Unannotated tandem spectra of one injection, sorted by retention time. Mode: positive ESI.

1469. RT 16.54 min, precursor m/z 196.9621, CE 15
106.9650 44
113.9619 27
114.9472 57
120.9523 37
122.9499 50
122.9594 23
138.9637 100
140.9604 47
140.9695 35
158.9606 28

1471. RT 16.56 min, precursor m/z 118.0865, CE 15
102.1448 17
103.4411 17
103.7047 41
118.0874 100

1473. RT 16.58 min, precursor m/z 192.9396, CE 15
104.9419 29
107.0503 100
113.9633 24
114.9500 56
132.9579 20
134.9931 20
152.0118 20
152.9021 16
158.0575 16
178.9502 16

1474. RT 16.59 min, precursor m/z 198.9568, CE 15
120.9534 44
122.9470 70
138.9643 54
140.9584 100
142.9487 40
142.9701 29
149.0406 21
158.9680 51
159.0963 21
164.9729 21

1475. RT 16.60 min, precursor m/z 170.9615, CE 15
113.9656 61
120.9535 93
122.9623 100
128.0611 36
131.9726 40
134.9931 98

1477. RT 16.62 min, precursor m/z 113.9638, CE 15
100.8193 95
102.4896 21
102.5840 36
102.8905 22
103.0169 88
103.4402 47
103.7547 50
106.5665 100
110.1399 93

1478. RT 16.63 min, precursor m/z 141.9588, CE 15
104.0087 100
111.6374 64
125.9989 50

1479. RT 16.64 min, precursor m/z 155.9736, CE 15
113.9655 94
129.7636 46
133.7946 100
142.4391 75
143.0714 71

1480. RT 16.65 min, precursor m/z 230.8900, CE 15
104.0088 46
116.9367 48
128.9426 59
132.9037 100
133.9084 60
145.9224 40
150.9177 70
152.9101 39
174.8501 39
195.1021 57

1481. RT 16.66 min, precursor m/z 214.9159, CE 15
107.9538 34
109.0292 56
110.9521 40
114.9499 34
118.9219 36
124.9559 32
156.9565 50
159.0042 100
189.0611 41
201.0674 37

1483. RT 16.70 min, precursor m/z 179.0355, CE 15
102.0117 33
104.9948 30
105.9544 42
110.9549 39
120.9531 34
120.9793 41
120.9840 100
122.9460 51
122.9814 61
140.9578 70

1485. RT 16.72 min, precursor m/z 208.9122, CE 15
104.9594 83
120.9524 79
122.9507 100
134.8941 48
135.1735 35
138.9610 76
140.9575 72
152.0432 40
152.9034 38
186.9357 53

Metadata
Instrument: Waters SYNAPT G2-S
